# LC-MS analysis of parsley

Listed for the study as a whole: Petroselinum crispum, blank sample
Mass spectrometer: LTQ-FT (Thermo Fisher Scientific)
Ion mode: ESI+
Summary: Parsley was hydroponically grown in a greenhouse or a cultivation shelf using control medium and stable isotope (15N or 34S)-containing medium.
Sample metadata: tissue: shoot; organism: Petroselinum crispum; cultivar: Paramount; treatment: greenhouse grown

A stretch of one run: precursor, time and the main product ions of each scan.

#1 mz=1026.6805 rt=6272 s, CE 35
341.2600 18
552.4188 27
599.4915 26
683.9194 16
716.6068 55
737.7255 20
743.9020 29
796.2001 79
802.6406 18
825.7697 70
856.9606 37
872.6323 42
894.4323 19
897.0380 22
926.1863 100
939.7212 29
941.7249 23
965.1602 49
965.9209 30
968.6720 27
996.4478 28
1010.5977 50

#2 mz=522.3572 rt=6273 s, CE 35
295.3560 11
309.6954 15
312.2659 12
316.9913 9
322.1194 10
328.0683 16
336.0273 14
390.1046 9
406.3784 12
408.2554 17
422.5046 9
446.4631 11
448.4113 24
460.2952 12
461.1528 15
463.3333 9
480.3337 12
486.2481 15
492.9186 14
504.2620 100
505.0555 31
519.7881 13

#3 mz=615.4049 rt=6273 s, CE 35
219.0541 9
221.0871 9
233.1130 17
249.1034 10
286.2558 11
288.9922 9
293.2071 9
295.2179 7
299.2369 17
317.2866 8
371.3508 7
377.2519 15
389.1699 10
409.0146 7
423.3345 7
523.4276 68
527.5423 19
553.6481 15
557.4513 43
571.5234 11
579.4434 15
597.4716 100

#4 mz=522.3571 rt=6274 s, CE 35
193.0893 11
228.8762 12
266.2762 11
267.0366 10
309.2098 27
320.2587 9
343.2844 10
350.3024 22
363.9170 27
370.3323 10
374.4322 12
422.1935 11
434.2803 45
435.4146 9
447.8055 12
448.8684 19
462.3980 61
466.1527 14
478.4521 21
503.1839 11
504.4140 100
505.3765 28

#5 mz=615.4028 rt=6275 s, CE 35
237.2328 5
363.2327 6
389.4545 9
408.2914 5
408.9110 5
410.2921 10
417.3026 20
477.3641 15
497.3826 12
515.5380 8
519.3339 8
525.3809 6
529.3930 23
530.7004 5
543.5952 5
555.5253 15
557.4336 15
559.3859 100
560.0840 6
561.4642 7
573.2949 11
599.3869 87

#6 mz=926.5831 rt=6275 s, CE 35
429.4855 11
516.1462 11
525.5660 8
614.7657 8
641.5871 19
714.5499 23
728.7654 14
735.3190 15
736.4896 10
758.6129 20
764.2879 28
784.5797 20
792.2458 21
823.8376 11
839.6154 23
868.1746 25
868.9192 12
870.4516 59
882.6641 20
883.7690 11
909.8683 67
910.8065 100

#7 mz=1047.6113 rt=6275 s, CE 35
363.3121 94
600.4524 100
709.3772 69
754.6265 58
776.3693 45
792.6000 22
814.7429 37
841.4321 35
871.9061 22
875.8646 97
903.0013 35
927.6868 88
932.5479 59
984.5999 59
986.9386 48
988.5454 24
990.1428 66
991.0325 69
1031.0050 40

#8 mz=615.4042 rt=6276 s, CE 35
208.9868 5
268.8925 6
286.1631 13
287.2019 9
295.1103 7
299.3569 5
303.6880 12
397.2213 7
411.2972 5
431.3439 10
469.3173 8
473.4352 11
483.4532 6
485.5227 7
489.1794 8
505.0859 7
529.5252 14
555.7279 12
557.5672 13
559.4209 62
573.5154 30
599.4582 100

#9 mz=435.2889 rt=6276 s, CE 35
195.0239 9
239.1113 15
245.1438 14
263.3043 7
265.0395 7
273.2287 11
297.0735 12
310.0132 9
329.0215 10
336.0938 7
347.1962 12
359.3764 8
361.4138 11
371.9102 7
373.3969 10
377.3486 22
381.2648 6
389.3796 49
406.6913 8
416.2487 17
417.3890 100
418.4425 8

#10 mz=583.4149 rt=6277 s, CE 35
207.0277 7
221.0938 8
225.2046 6
322.2327 6
359.1791 6
362.3824 6
371.3734 13
375.2443 6
376.2484 12
393.4404 7
404.1185 7
428.4471 6
467.9671 6
491.1850 13
492.3610 32
504.4938 6
510.3295 7
527.5752 11
528.3879 11
565.4706 39
566.5496 100
567.3577 32

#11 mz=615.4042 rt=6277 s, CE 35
208.0673 29
215.9949 19
222.2210 26
287.1932 65
298.1032 21
299.2206 23
323.3601 16
359.2240 19
360.2650 73
378.4117 20
388.3925 17
442.2935 37
454.4558 23
524.3966 100
528.5366 37
541.5899 38
556.7439 18
558.4384 47
570.3995 44
588.6076 34
598.0764 87
598.6974 94

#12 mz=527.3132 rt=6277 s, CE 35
393.2567 35
394.2384 67
395.2838 100
511.4560 2

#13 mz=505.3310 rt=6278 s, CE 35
235.2183 10
239.1820 9
269.2199 11
271.0851 15
283.1465 12
347.4295 9
349.1059 9
355.2356 12
365.1861 16
373.3373 9
389.4149 18
405.3020 28
417.4056 15
431.3517 26
443.4120 17
445.4342 39
447.2296 43
459.3994 21
461.0990 11
469.3325 19
486.7407 19
487.4556 100

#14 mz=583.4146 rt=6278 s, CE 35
195.0978 6
211.2529 9
221.1933 12
265.2704 7
328.7736 7
335.3015 8
371.1942 9
375.2896 7
387.3685 6
424.1625 6
426.5140 8
443.8355 10
450.4161 9
468.2441 6
491.8293 15
492.5005 20
509.7809 13
524.4384 14
528.4226 10
565.5707 31
566.3893 73
567.1830 100

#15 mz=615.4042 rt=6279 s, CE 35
221.2013 8
225.1599 8
247.1136 11
269.3240 17
304.3795 16
345.0647 8
377.1144 20
410.2278 7
431.1882 5
486.8940 8
523.8249 7
524.7117 25
527.6027 9
528.4183 22
556.0005 6
558.4648 29
560.3459 12
572.5237 9
580.4869 9
587.2454 7
598.4464 100
607.0389 9

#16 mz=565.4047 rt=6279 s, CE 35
261.2166 10
265.1337 12
271.1226 100
281.3187 16
319.3065 10
337.2465 13
357.2902 13
379.2461 15
389.3199 11
403.2073 15
432.9991 74
447.0611 10
473.3990 18
477.3946 13
504.4964 18
505.3710 34
507.3709 30
509.4686 16
519.3798 12
521.4103 12
546.6746 14
547.5130 66

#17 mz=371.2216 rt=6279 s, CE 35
133.1716 5
148.8418 8
163.1255 5
165.0634 13
223.1808 12
224.9786 8
239.1620 5
255.2741 11
257.1013 5
259.1503 5
267.2322 7
271.2097 22
275.2598 5
297.0109 11
301.1312 14
313.1148 10
325.0718 6
334.0673 5
335.8759 5
353.1876 100
355.0100 29
356.2439 7

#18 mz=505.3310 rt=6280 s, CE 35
253.0200 12
283.2302 9
323.2693 9
333.1768 18
335.2982 13
345.0395 14
347.3009 12
355.4305 7
373.1099 9
389.1630 12
391.2773 7
403.3772 14
405.4029 26
417.3994 20
431.2649 33
433.2601 9
443.1650 14
445.4700 34
447.3557 62
459.3074 10
461.1264 17
487.3633 100

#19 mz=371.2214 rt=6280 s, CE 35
121.1107 6
148.9061 9
165.1078 8
190.9566 6
239.1885 6
253.1146 15
255.2807 7
269.0573 20
271.0955 6
283.2330 7
285.3092 6
289.1694 12
294.3597 10
309.0588 23
313.3061 26
335.3511 6
336.2970 7
342.2761 6
353.2526 100
355.1082 46
356.2713 14
357.4254 7

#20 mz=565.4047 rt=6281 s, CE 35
207.0799 6
271.1117 100
309.3474 11
311.1665 7
345.2191 9
361.1292 6
385.3102 11
391.3304 7
393.3350 8
403.1843 15
411.3035 6
433.0220 57
473.3125 13
477.3455 10
491.4143 12
503.3963 11
505.5161 11
506.7079 7
507.4772 15
509.4048 10
546.6764 10
547.4697 54

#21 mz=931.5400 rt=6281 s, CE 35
405.2831 2
491.4196 5
519.3381 3
653.3524 100
654.3192 5
681.4306 50
769.4901 9

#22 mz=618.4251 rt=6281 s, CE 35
209.1200 14
247.0586 17
263.2798 14
279.2471 18
286.1918 14
305.0585 13
348.1241 18
425.3562 19
447.3446 13
453.4581 17
484.4357 15
514.5356 14
537.2896 15
544.0403 16
556.6539 14
558.6608 13
559.4445 34
560.5759 91
582.7567 16
586.3040 13
599.5347 30
600.4382 100

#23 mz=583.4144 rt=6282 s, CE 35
209.1495 11
221.1778 23
283.0187 11
309.1203 11
325.1969 10
355.3537 12
375.2822 13
377.3681 11
379.3873 12
402.6961 11
409.0738 12
411.2236 11
451.1469 12
467.4041 11
490.8237 12
491.4692 28
509.2883 24
523.4032 27
547.4158 27
551.3813 11
564.8039 39
565.4714 100

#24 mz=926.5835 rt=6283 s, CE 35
490.5676 28
541.3010 63
574.5248 17
641.4080 22
696.4763 28
698.6838 15
726.6263 34
740.6342 31
743.8295 20
745.4516 20
778.6562 14
782.6346 17
791.7200 57
792.5157 43
851.7924 17
868.6901 100
880.5660 17
882.8682 76
889.9616 22
898.5091 16
908.1601 59
908.9675 77

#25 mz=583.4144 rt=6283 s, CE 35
251.2747 13
265.1605 10
267.2446 11
341.3807 10
371.1928 16
379.3289 12
397.3220 17
425.4114 12
427.2291 10
455.4004 11
463.5102 9
479.4224 10
493.4129 61
511.3319 17
525.2853 23
527.2990 13
539.3184 9
541.5208 10
549.4901 11
566.7832 17
567.4028 100
568.2638 65

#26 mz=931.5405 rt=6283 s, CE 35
491.3868 7
519.3369 4
653.3814 100
654.2994 4
681.4235 40
769.5510 9

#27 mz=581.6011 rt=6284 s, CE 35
221.2228 16
237.1295 12
287.1822 15
335.2515 14
351.3613 12
363.2834 12
365.1019 12
373.2301 13
379.2120 15
393.3080 13
395.3806 14
407.1776 24
417.1747 11
449.4205 21
481.1604 12
493.3037 20
505.3900 12
507.2961 18
521.3836 60
523.3461 34
563.3566 100
564.2426 26

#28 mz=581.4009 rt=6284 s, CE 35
167.0786 9
221.1597 19
235.0893 12
245.1634 9
283.2111 14
311.2008 15
351.1165 14
367.3195 12
375.3025 30
379.3157 12
409.4412 15
411.2222 9
491.0490 24
495.4595 13
509.2317 22
523.2922 21
525.1823 26
533.1848 9
537.3881 13
539.2915 9
547.5158 14
565.3437 100

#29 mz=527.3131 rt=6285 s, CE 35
393.2375 100

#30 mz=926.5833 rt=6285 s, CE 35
421.2175 8
498.4201 8
511.3569 10
525.6161 7
554.8503 10
597.3597 8
722.2908 9
744.4595 13
753.7188 20
775.1835 8
782.3539 8
792.6547 15
838.7398 17
864.7987 9
865.4282 12
868.7101 100
878.7590 20
882.7800 6
890.6898 15
898.6313 15
907.7922 16
908.7263 24

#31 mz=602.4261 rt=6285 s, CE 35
249.8459 9
277.3098 16
304.1385 13
305.2058 9
342.2499 14
369.8215 11
383.4478 13
406.0799 8
450.5106 14
468.5116 20
470.5638 16
484.2968 13
506.5528 10
513.3297 16
514.6126 15
540.3807 12
543.7150 9
544.5916 68
556.4822 9
570.1262 12
574.5211 34
584.4064 100

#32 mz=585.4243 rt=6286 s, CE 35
211.2550 6
221.2808 6
267.0553 9
295.3282 10
309.1206 9
323.1165 9
337.4105 6
353.3284 7
409.4323 7
427.2682 6
447.3571 7
455.2503 8
465.5671 6
475.3867 6
493.4792 22
497.4569 13
511.4623 13
523.3640 6
525.2393 17
527.3491 7
567.3615 100
568.4377 23

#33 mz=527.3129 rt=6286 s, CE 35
393.2130 100

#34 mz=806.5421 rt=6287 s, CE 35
410.3813 29
449.1193 27
526.5734 25
533.5095 43
559.5501 32
574.5379 27
592.9998 36
674.7383 24
688.6289 35
717.9247 40
718.6348 34
732.4781 39
741.2140 27
742.3202 22
746.6776 55
748.5598 55
749.6893 30
762.4444 21
770.9756 28
787.8273 70
788.6452 100
789.8080 32

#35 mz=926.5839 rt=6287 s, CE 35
559.3683 14
589.4694 12
667.8610 11
669.7779 16
679.5834 15
713.3755 7
727.3646 12
787.7048 16
797.9374 7
825.6003 9
837.3900 7
839.1727 42
839.9460 22
851.0026 7
853.6783 9
865.4105 14
867.1865 16
869.7083 60
882.8994 14
884.3290 19
892.0115 8
909.3652 100

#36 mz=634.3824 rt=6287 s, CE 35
249.2199 10
277.0567 13
318.8408 16
363.1454 15
368.1780 12
403.7525 18
407.1447 15
431.2512 16
494.7838 11
528.8194 18
532.4831 14
546.3815 15
572.5380 11
573.6968 16
574.8252 45
575.4487 33
576.5688 40
588.4706 12
590.6758 14
615.5020 35
616.5013 100
617.5078 10

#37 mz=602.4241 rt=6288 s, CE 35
283.0604 17
299.1932 14
321.0863 12
361.2249 14
381.3856 21
383.7146 13
384.4225 13
392.0856 24
409.3883 30
439.3715 17
449.3940 12
451.0826 20
460.3125 12
500.4506 31
530.2401 24
542.4854 21
543.1468 24
544.6000 45
556.4570 38
558.6011 13
566.6707 30
584.4594 100

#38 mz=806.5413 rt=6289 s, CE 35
500.2037 21
505.4064 33
592.4429 27
607.4312 22
609.2078 37
613.8190 35
618.7299 35
648.2558 18
675.9186 21
688.9395 23
703.3622 23
704.3990 25
717.5052 28
732.6589 19
744.5296 33
746.3950 70
747.4934 36
748.7313 20
757.8167 27
760.1257 26
769.6399 18
788.5122 100

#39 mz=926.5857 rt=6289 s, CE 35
333.3889 14
509.3110 14
584.3693 15
613.8371 19
643.2943 16
655.5422 19
659.5705 24
661.8237 14
681.6969 19
751.9099 18
780.9327 18
793.7753 27
813.8406 18
823.7559 17
839.8195 51
853.5716 16
867.4989 65
868.1033 43
869.6509 45
882.7390 16
883.9464 26
909.6634 100

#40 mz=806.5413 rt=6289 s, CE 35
337.2415 27
475.1479 17
507.2711 16
521.6588 25
537.4830 15
549.2680 16
559.4514 16
561.2722 18
591.4824 28
593.2136 19
618.7457 17
633.3934 17
661.4519 18
675.5282 27
677.0543 34
719.3652 27
733.6380 24
747.3730 71
749.5412 65
777.5529 15
789.2759 100
789.9396 26

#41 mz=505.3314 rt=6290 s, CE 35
257.0199 22
294.8271 41
296.9041 25
300.9203 28
312.2390 29
333.2122 24
336.1034 34
337.2751 28
346.1678 37
358.3251 52
366.2655 23
372.4277 27
406.2141 42
418.2805 100
432.3591 66
444.5426 61
446.4422 90
447.2783 23
448.2969 72
460.4873 28
461.3203 30
487.8054 97

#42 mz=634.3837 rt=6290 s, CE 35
266.1632 11
297.2082 22
377.3124 9
380.4117 17
406.9905 13
429.9567 11
483.3188 9
520.5241 16
531.4807 15
532.2720 12
546.5140 26
559.6559 22
560.4429 17
562.0446 18
572.6143 19
574.3040 21
575.4998 53
576.6297 55
598.6370 22
602.4450 10
615.4942 41
616.4964 100

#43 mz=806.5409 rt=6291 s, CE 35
370.9604 22
377.2616 17
407.2878 17
462.9424 20
503.8630 24
519.3822 19
551.5987 16
561.4837 28
575.5958 22
577.3843 16
619.3646 35
633.5853 29
643.2744 25
661.2108 25
675.1575 52
677.3763 19
719.6227 18
733.4737 57
739.7285 17
747.5799 100
789.4094 79
790.4005 16

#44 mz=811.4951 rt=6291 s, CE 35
315.3195 4
519.2795 100
520.3595 4
533.3300 62
534.4084 4
751.5337 2

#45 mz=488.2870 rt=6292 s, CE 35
147.1236 9
177.0387 3
207.1219 13
218.9999 3
250.9709 100
256.1032 3
291.3244 3
338.6968 21
339.3329 3
351.2989 3
358.2640 5
380.1222 2
380.8242 46
404.3257 3
414.5058 3
432.4571 5
439.1836 3
442.9802 4
452.8205 8
457.2195 3
470.3786 14
471.3183 7

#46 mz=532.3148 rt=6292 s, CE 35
163.0012 28
190.9925 5
206.9832 100
251.0618 33
263.1664 20
294.8722 15
350.7852 7
370.0665 5
383.3113 5
395.1017 5
396.3130 12
397.3232 7
424.2551 6
424.9955 33
443.2016 10
469.3143 5
473.4763 13
474.4479 9
487.5040 7
513.4661 12
514.3379 21
515.3937 6

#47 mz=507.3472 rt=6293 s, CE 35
269.1540 23
285.2266 11
319.1144 16
323.2849 12
337.2319 10
347.2538 10
349.2661 14
361.1569 12
389.2844 13
403.3855 14
405.2568 22
419.2962 33
431.5250 11
433.3052 26
445.4700 17
447.2989 72
449.3799 35
461.2252 15
463.4288 15
471.4337 28
489.2617 100
490.0580 19

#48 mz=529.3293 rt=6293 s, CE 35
393.2214 100
395.1564 89
455.0401 2
511.4798 3

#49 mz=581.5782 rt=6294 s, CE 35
209.0624 21
279.2211 19
293.2930 20
295.1439 19
349.2100 19
351.2947 24
365.2826 30
367.2925 24
375.2827 19
409.4325 30
417.0394 19
421.1476 24
435.4136 19
449.1426 28
451.0908 21
463.3441 21
465.4501 19
493.4348 25
507.3421 45
521.5187 91
523.3702 53
563.3961 100

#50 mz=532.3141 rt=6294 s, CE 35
162.9949 34
177.1075 8
191.0184 7
207.0683 100
221.0040 7
251.1298 38
263.0240 23
294.7521 21
334.7101 6
350.9012 5
394.3896 5
396.2252 13
424.3503 15
425.0615 16
428.8416 6
443.4238 6
444.5406 11
473.4905 7
474.3723 7
486.9503 5
513.3995 11
514.4479 13

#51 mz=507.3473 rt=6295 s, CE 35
269.2597 17
281.0997 14
307.2809 15
335.3392 18
349.3522 18
375.2677 21
377.0794 13
389.2472 27
391.4094 20
393.3890 22
405.3740 27
407.1581 21
419.2591 51
433.2790 24
445.2555 25
446.8876 15
447.4957 73
449.2615 84
461.2308 18
463.2935 12
471.3856 15
489.4364 100

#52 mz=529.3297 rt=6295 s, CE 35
393.1958 100
394.3986 9
395.3492 80

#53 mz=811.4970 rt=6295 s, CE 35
315.2663 5
519.3910 95
520.4133 4
533.3369 100
534.4048 4
649.4754 4
793.1497 3

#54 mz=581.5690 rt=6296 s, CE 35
321.2272 16
323.2834 24
337.1588 20
363.1913 16
365.1451 14
367.2427 19
395.3416 18
407.1099 24
409.3023 19
416.7844 15
449.2795 15
450.8572 15
493.4295 20
507.3892 31
519.3726 16
521.3941 53
523.3698 38
535.5588 24
537.0285 21
553.4423 14
563.4689 100
564.3958 18

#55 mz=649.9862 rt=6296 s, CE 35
377.3485 10
435.4749 10
459.3764 17
461.2695 11
463.3317 11
477.1743 17
491.1347 12
503.3450 13
517.4085 18
519.3109 11
537.1298 15
561.4996 12
575.4748 22
587.4567 18
589.4582 61
591.3491 30
592.5543 16
593.3084 69
613.6458 11
617.2797 14
631.4612 100
632.4957 36

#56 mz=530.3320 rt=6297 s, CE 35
393.2231 49
394.3239 100
395.3478 45
396.2646 82
512.5145 3

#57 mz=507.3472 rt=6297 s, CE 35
214.7531 12
266.2270 10
269.1268 8
280.3368 14
325.1425 12
340.1738 12
346.2700 8
349.3185 16
358.2992 8
406.3965 8
407.1316 10
420.2716 26
446.3492 18
448.1380 32
448.8285 12
450.3882 11
459.1827 8
462.1779 10
464.3553 10
477.2084 17
490.3985 100
491.2322 8

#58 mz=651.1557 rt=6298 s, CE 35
271.1287 59
403.1234 2
433.1703 5
519.0313 42
565.1728 4
591.2162 50
593.3371 100
594.3391 4
619.4014 6
632.4726 9
633.3858 4

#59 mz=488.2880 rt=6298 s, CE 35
147.1064 4
163.1177 5
206.9984 11
212.0605 4
251.0723 100
261.0139 5
269.3090 5
295.0121 7
339.1837 8
351.3365 6
380.7804 61
388.3078 4
421.2866 6
430.5134 5
432.1948 4
439.1806 5
440.3178 4
442.4254 3
456.3398 4
470.3008 29
471.3652 9
473.7979 4

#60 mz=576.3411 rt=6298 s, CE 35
191.1180 20
207.0761 53
219.0020 26
235.1109 17
251.1251 77
263.0085 22
277.0858 15
294.9770 22
468.8510 18
487.4493 54
488.4686 18
501.3730 21
514.4299 24
515.5197 67
516.6631 46
517.4465 100
518.3786 26
531.4432 26
532.9203 18
557.3924 92
558.3996 57
559.3784 17

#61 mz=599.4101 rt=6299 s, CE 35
235.1606 10
263.2379 12
279.1326 8
293.2628 12
295.2364 13
339.0594 9
367.2716 11
411.3115 13
439.1885 9
467.0959 10
469.3496 9
485.2012 12
507.4399 48
511.4604 15
525.3657 10
539.4061 15
541.5568 22
563.4246 16
567.4360 48
568.4778 8
581.3699 100
584.4567 14

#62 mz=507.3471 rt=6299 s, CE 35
197.0772 10
272.0860 20
283.2125 11
292.2138 11
318.2716 10
351.1574 14
380.4359 12
388.1133 16
390.3444 13
405.9671 11
420.1580 18
422.7918 13
446.4566 12
448.1701 83
450.4396 35
451.3432 15
462.4474 20
472.1219 21
477.1713 10
489.3998 13
490.3007 100
491.4159 12

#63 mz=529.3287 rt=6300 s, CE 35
393.2649 53
394.2681 85
395.2526 59
396.2150 100
495.1442 2
512.3421 3
